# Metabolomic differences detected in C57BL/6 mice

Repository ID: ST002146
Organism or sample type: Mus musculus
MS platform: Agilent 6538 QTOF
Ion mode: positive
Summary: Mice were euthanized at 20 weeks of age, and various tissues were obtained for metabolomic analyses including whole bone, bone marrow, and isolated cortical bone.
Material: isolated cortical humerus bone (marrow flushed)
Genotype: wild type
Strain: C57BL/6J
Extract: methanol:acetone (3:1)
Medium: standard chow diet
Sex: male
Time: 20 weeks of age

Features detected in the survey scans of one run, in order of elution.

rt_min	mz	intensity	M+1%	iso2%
4.09	920.936	2.7e3	-	-
4.09	760.831	2.4e3	-	-
4.09	978.890	2.3e3	-	-
4.09	579.888	2.3e3	-	-
4.09	539.262	2.3e3	-	-
4.09	744.858	2.2e3	-	-
4.09	621.867	2.1e3	-	-
4.09	994.863	2.1e3	-	-
4.09	597.863	1.9e3	-	-
4.09	716.851	1.9e3	-	-
4.09	584.839	1.8e3	-	-
4.09	889.854	1.7e3	-	-
4.09	680.914	1.7e3	-	-
4.09	858.777	1.6e3	-	-
4.09	863.842	1.5e3	-	-
4.09	876.745	1.4e3	-	-
4.09	516.854	1.3e3	-	-
4.09	1023.746	1.2e3	-	-
4.12	160.132	7.9e3	-	-
4.12	610.971	7.7e3	-	-
4.12	163.975	6.5e3	-	-
4.12	481.940	6.3e3	-	-
4.12	553.881	6.3e3	-	-
4.12	114.062	5.3e3	-	-
4.12	521.927	4.5e3	-	-
4.12	700.878	3.7e3	-	-
4.12	511.893	3.7e3	-	-
4.12	317.978	3.4e3	-	-
4.12	149.995	3.4e3	-	-
4.12	644.912	3.4e3	-	-
4.12	680.424	3.3e3	-	-
4.12	376.930	3.2e3	-	-
4.12	936.903	3.1e3	-	-
4.12	604.959	3.0e3	-	-
4.12	605.892	2.7e3	-	-
4.12	831.889	2.6e3	-	-
4.12	847.864	2.5e3	-	-
4.12	426.064	2.4e3	-	-
4.12	742.856	2.3e3	-	-
4.12	442.925	2.2e3	-	-
4.12	791.907	2.2e3	-	-
4.12	775.938	2.1e3	-	-
4.12	751.955	2.1e3	-	-
4.12	613.836	1.9e3	-	-
4.12	569.857	1.9e3	-	-
4.12	768.863	1.8e3	-	-
4.12	965.776	1.8e3	-	-
4.12	907.819	1.7e3	-	-
4.12	476.869	1.7e3	-	-
4.12	954.754	1.4e3	-	-
4.12	589.914	1.4e3	-	-
4.12	1031.763	1.3e3	-	-
4.14	741.322	3.9e3	-	-
4.14	458.898	3.2e3	-	-
4.14	486.003	3.2e3	-	-
4.14	725.349	3.2e3	-	-
4.14	673.881	3.0e3	-	-
4.14	422.854	2.9e3	-	-
4.14	468.920	2.8e3	-	-
4.14	563.903	2.7e3	-	-
4.14	663.852	2.2e3	-	-
4.14	511.209	2.1e3	-	-
4.14	849.866	2.1e3	-	-
4.14	526.880	2.1e3	-	-
4.14	688.896	1.9e3	-	-
4.14	996.864	1.6e3	-	-
4.14	596.869	1.6e3	-	-
4.14	991.783	1.3e3	-	-
4.14	858.797	1.2e3	-	-
4.16	339.009	5.0e3	-	-
4.16	354.977	2.8e3	-	-
4.16	647.361	2.7e3	108	-
4.16	688.403	2.3e3	-	-
4.16	917.737	1.5e3	-	-
4.18	713.326	4.3e3	-	-
4.18	313.898	2.7e3	-	-
4.18	599.259	2.2e3	-	-
4.18	259.887	2.0e3	-	-
4.18	178.154	2.0e3	-	-
4.18	657.782	1.7e3	-	-
4.18	873.759	1.4e3	-	-
4.18	1080.702	1.2e3	-	-
4.21	632.370	8.1e3	73	-
4.21	130.155	4.6e3	-	-
4.21	305.154	2.7e3	-	-
4.21	1257.719	2.3e3	72	-
4.21	376.208	2.1e3	-	-
4.21	406.993	2.0e3	-	-
4.21	447.872	1.9e3	-	-
4.21	283.049	1.8e3	-	-
4.21	856.785	1.7e3	-	-
4.21	391.016	1.6e3	-	-
4.21	776.800	1.4e3	-	-
4.23	638.367	4.7e3	74	-
4.23	216.918	3.8e3	-	-
4.23	104.958	3.5e3	-	-
4.23	327.984	2.2e3	-	-
4.23	521.808	1.5e3	-	-
4.25	232.891	5.5e3	-	-
4.25	327.877	5.4e3	-	-
4.25	646.352	3.9e3	79	-
4.25	234.891	2.3e3	-	-
4.25	163.130	1.7e3	-	-
4.25	939.759	1.4e3	-	-
4.27	716.441	2.9e3	73	-
4.27	329.870	2.7e3	-	-
4.27	724.928	2.2e3	-	-
4.27	526.888	2.1e3	-	-
4.27	452.824	2.0e3	-	-
4.27	888.738	1.3e3	-	-
4.27	1093.704	1.3e3	-	-
4.30	515.858	2.8e3	-	-
4.30	710.913	2.8e3	-	-
4.30	432.889	2.1e3	-	-
4.30	831.778	2.0e3	-	-
4.30	803.783	2.0e3	-	-
4.30	730.848	1.8e3	-	-
4.30	898.777	1.7e3	-	-
4.30	116.887	1.6e3	-	-
4.30	725.771	1.5e3	-	-
4.30	664.856	1.3e3	-	-
4.32	176.141	4.2e3	-	-
4.32	202.932	3.4e3	-	-
4.32	481.948	3.1e3	-	-
4.32	536.914	3.1e3	-	-
4.32	343.848	2.5e3	-	-
4.32	798.831	2.0e3	-	-
4.32	890.730	1.7e3	-	-
4.32	669.375	1.6e3	-	-
4.32	521.935	1.6e3	-	-
4.32	788.807	1.5e3	-	-
4.32	777.779	1.5e3	-	-
4.32	935.799	1.3e3	-	-
4.34	384.967	6.1e3	-	-
4.34	311.898	5.2e3	-	-
4.34	484.899	3.8e3	-	-
4.34	604.899	2.8e3	-	-
4.34	563.903	2.5e3	-	-
4.34	542.862	2.3e3	-	-
4.34	323.928	2.3e3	-	-
4.34	678.828	2.1e3	-	-
4.34	631.890	2.1e3	-	-
4.34	968.757	2.0e3	-	-
4.34	863.415	1.9e3	-	-
4.34	900.760	1.9e3	-	-
4.34	735.802	1.9e3	-	-
4.34	418.908	1.9e3	-	-
4.34	555.232	1.8e3	-	-
4.34	882.793	1.8e3	-	-
4.34	500.874	1.8e3	-	-
4.34	814.805	1.8e3	-	-
4.34	884.787	1.6e3	-	-
4.34	951.776	1.6e3	-	-
4.34	942.747	1.6e3	-	-
4.34	841.807	1.5e3	-	-
4.34	956.744	1.4e3	-	-
4.34	972.706	1.4e3	-	-
4.34	874.762	1.4e3	-	-
4.34	978.785	1.2e3	-	-
4.37	654.379	3.7e3	82	-
4.37	253.945	3.6e3	-	-
4.37	468.928	3.1e3	-	-
4.37	785.344	2.7e3	-	-
4.37	636.847	2.5e3	-	-
4.37	696.429	2.4e3	-	-
4.37	378.160	2.4e3	-	-
4.37	497.921	2.2e3	-	-
4.37	366.896	2.2e3	-	-
4.37	333.957	2.1e3	-	-
4.37	704.843	2.1e3	-	-
4.37	163.975	2.1e3	-	-
4.37	610.962	2.0e3	-	-
4.37	689.855	1.9e3	-	-
4.37	762.790	1.9e3	-	-
4.37	710.412	1.8e3	-	-
4.37	612.846	1.8e3	-	-
4.37	533.832	1.8e3	-	-
4.37	1024.717	1.7e3	-	-
4.37	847.764	1.6e3	-	-
4.37	757.841	1.5e3	-	-
4.37	885.785	1.5e3	-	-
4.37	915.746	1.4e3	-	-
4.37	967.760	1.3e3	-	-
4.39	111.088	7.6e3	-	-
4.39	416.910	6.4e3	-	-
4.39	364.901	6.2e3	-	-
4.39	473.874	3.8e3	-	-
4.39	104.954	3.0e3	-	-
4.39	620.870	2.8e3	-	-
4.39	699.884	2.7e3	-	-
4.39	684.895	2.2e3	-	-
4.39	863.732	2.1e3	-	-
4.39	402.934	2.1e3	-	-
4.39	339.900	2.0e3	-	-
4.39	667.810	1.9e3	-	-
4.39	452.950	1.8e3	-	-
4.39	694.806	1.8e3	-	-
4.39	804.779	1.7e3	-	-
4.39	737.794	1.5e3	-	-
4.39	1050.714	1.4e3	-	-
4.39	1025.707	1.4e3	-	-
4.39	1109.682	1.4e3	-	-
4.39	925.773	1.4e3	-	-
4.39	940.751	1.3e3	95	-
4.39	979.765	1.3e3	-	-
4.39	1125.656	1.2e3	-	-
4.41	651.837	2.4e3	-	-
4.41	463.851	2.3e3	-	-
4.41	474.874	2.2e3	-	-
4.41	626.821	2.1e3	-	-
4.41	568.861	2.0e3	-	-
4.41	909.784	1.6e3	-	-
4.41	756.846	1.6e3	-	-
4.41	958.722	1.5e3	-	-
4.41	795.758	1.4e3	-	-
4.41	924.767	1.2e3	-	-
4.41	857.782	1.2e3	-	-
4.43	405.892	3.1e3	-	-
4.43	552.883	2.9e3	-	-
4.43	389.916	2.8e3	-	-
4.43	547.808	2.2e3	-	-
4.43	395.865	2.0e3	-	-
4.43	583.847	1.9e3	-	-
4.43	899.766	1.8e3	-	-
4.43	871.772	1.8e3	-	-
4.43	1066.695	1.7e3	-	-
4.43	966.747	1.7e3	-	-
4.43	1009.734	1.4e3	-	-
4.43	1015.685	1.4e3	-	-
4.46	668.367	4.1e3	80	-
4.46	757.353	3.9e3	-	-
4.46	660.380	3.9e3	62	-
4.46	207.987	3.7e3	-	-
4.46	746.444	2.6e3	100	-
4.46	525.891	2.5e3	-	-
4.46	751.774	2.3e3	-	-
4.46	719.824	1.9e3	-	-
4.46	436.856	1.8e3	-	-
4.46	738.455	1.7e3	-	-
4.46	845.771	1.6e3	-	-
4.46	821.758	1.6e3	-	-
4.46	1056.675	1.6e3	-	-
4.46	879.713	1.5e3	-	-
4.46	956.722	1.5e3	-	-
4.46	846.752	1.5e3	-	-
4.46	1083.672	1.3e3	-	-
4.46	205.925	1.2e3	-	-
4.46	1004.670	1.2e3	-	-
4.48	248.866	5.8e3	-	-
4.48	531.833	2.9e3	-	-
4.48	250.862	2.8e3	-	-
4.48	400.814	2.1e3	-	-
4.48	761.801	2.1e3	-	-
4.48	753.768	2.0e3	-	-
4.48	116.887	1.9e3	-	-
4.48	862.740	1.9e3	-	-
4.48	903.725	1.9e3	80	-
4.48	988.685	1.8e3	78	-
4.48	683.785	1.8e3	-	-
4.48	997.712	1.7e3	-	-
4.48	973.708	1.6e3	-	-
4.48	921.693	1.6e3	-	-
4.48	1000.700	1.5e3	-	-
4.50	264.839	6.6e3	-	-
4.50	353.877	4.9e3	-	-
4.50	541.866	4.1e3	-	-
4.50	489.852	3.1e3	-	-
4.50	266.835	2.9e3	-	-
4.50	158.092	2.5e3	-	-
4.50	599.821	2.4e3	-	-
4.50	615.803	2.3e3	-	-
4.50	609.854	1.9e3	-	-
4.50	960.687	1.8e3	-	-
4.50	893.694	1.6e3	-	-
4.50	945.702	1.5e3	-	-
4.50	808.730	1.4e3	-	-
4.50	355.876	1.4e3	-	-
4.50	1107.688	1.4e3	-	-
4.50	589.795	1.3e3	-	-
4.50	1123.660	1.3e3	-	-
4.50	1071.652	1.3e3	-	-
4.50	1030.670	1.3e3	-	-
4.50	999.702	1.2e3	-	-
4.50	700.768	1.2e3	-	-
4.52	269.917	5.6e3	-	-
4.52	684.376	5.0e3	78	-
4.52	285.888	4.5e3	-	-
4.52	131.959	3.5e3	-	-
4.52	276.869	3.5e3	-	-
4.52	557.841	3.4e3	-	-
4.52	685.377	2.6e3	-	-
4.52	520.815	2.4e3	-	-
4.52	139.910	2.4e3	-	-
4.52	819.756	2.0e3	-	-
4.52	724.778	2.0e3	-	-
4.52	887.747	1.9e3	-	-
4.52	845.758	1.8e3	-	-
4.52	987.682	1.7e3	-	-
4.52	929.731	1.6e3	-	-
4.52	572.833	1.5e3	-	-
4.52	1013.681	1.4e3	-	-
4.52	963.671	1.4e3	-	-
4.52	454.824	1.3e3	-	-
4.52	1141.630	1.3e3	-	-
4.52	1046.640	1.2e3	-	-
4.55	232.896	4.3e3	-	-
4.55	614.802	3.5e3	-	-
4.55	494.806	3.3e3	-	-
4.55	174.934	3.2e3	-	-
4.55	604.780	2.9e3	-	-
4.55	672.762	2.8e3	-	-
4.55	835.735	2.4e3	-	-
4.55	834.740	2.4e3	-	-
4.55	732.429	2.4e3	78	-
4.55	368.871	2.4e3	-	-
4.55	326.883	2.3e3	-	-
4.55	384.844	2.3e3	-	-
4.55	850.717	2.3e3	82	65
4.55	714.738	2.1e3	-	-
4.55	573.815	2.1e3	-	-
4.55	446.879	2.0e3	-	-
4.55	861.739	2.0e3	-	-
4.55	971.713	2.0e3	-	-
4.55	902.730	1.9e3	-	-
4.55	699.875	1.9e3	-	-
4.55	536.785	1.9e3	-	-
4.55	777.770	1.8e3	-	-
4.55	750.783	1.8e3	-	-
4.55	892.700	1.8e3	-	-
4.55	894.695	1.7e3	-	-
4.55	480.826	1.7e3	-	-
4.55	470.797	1.7e3	-	-
4.55	970.724	1.7e3	-	-
4.55	758.722	1.7e3	-	-
4.55	920.702	1.6e3	-	-
4.55	913.747	1.6e3	-	-
4.55	620.749	1.6e3	-	-
4.55	992.637	1.6e3	-	-
4.55	784.730	1.5e3	-	-
4.55	877.718	1.5e3	-	-
4.55	876.723	1.5e3	-	-
4.55	837.727	1.3e3	-	-
4.55	590.801	1.1e3	-	-
4.57	394.869	6.7e3	-	-
4.57	124.920	6.1e3	-	-
4.57	478.830	6.1e3	-	-
4.57	410.840	5.4e3	-	-
4.57	116.102	5.4e3	-	-
4.57	462.855	4.6e3	-	-
4.57	206.880	4.1e3	-	-
4.57	546.815	3.2e3	-	-
4.57	426.818	3.1e3	-	-
4.57	698.762	3.0e3	-	-
4.57	468.800	2.9e3	-	-
4.57	656.792	2.5e3	-	-
4.57	342.856	2.4e3	-	-
4.57	290.843	2.4e3	-	-
4.57	630.780	2.4e3	-	-
4.57	866.692	2.4e3	-	-
4.57	598.825	2.3e3	-	-
4.57	918.707	2.1e3	-	-
4.57	934.676	2.0e3	-	-
4.57	907.441	1.7e3	-	-
4.57	496.804	1.6e3	-	-
4.57	910.668	1.5e3	-	-
4.57	681.904	1.5e3	-	-
4.59	314.187	3.0e3	-	-
4.59	260.892	2.8e3	-	-
4.61	275.973	6.3e3	-	-
4.61	126.124	4.5e3	-	-
4.61	144.137	3.5e3	-	-
4.64	392.688	7.6e3	-	-
4.64	292.208	6.1e3	-	-
4.64	265.031	2.9e3	-	-
4.64	370.951	2.4e3	-	-
4.64	281.005	2.4e3	-	-
4.64	740.451	2.2e3	-	-
4.64	406.993	2.1e3	-	-
4.64	202.175	1.9e3	-	-
4.66	160.132	7.2e3	-	-
4.66	354.977	5.1e3	-	-
4.66	768.959	3.5e3	-	-
4.66	272.178	2.3e3	-	-
4.66	185.162	2.2e3	-	-
4.66	682.894	1.8e3	-	-
4.66	411.037	1.5e3	-	-
4.66	599.259	1.3e3	-	-
4.66	356.979	1.3e3	-	-
4.66	265.943	1.2e3	-	-
4.68	339.003	7.1e3	-	-
4.68	377.011	5.1e3	-	-
4.68	690.376	4.6e3	40	-
4.68	364.170	4.0e3	-	-
4.68	397.098	3.7e3	-	-
4.68	360.232	3.5e3	-	-
4.68	801.379	3.4e3	-	-
4.68	452.217	2.8e3	-	-
4.68	210.189	2.5e3	-	-
4.68	223.171	2.5e3	-	-
4.68	320.139	2.2e3	-	-
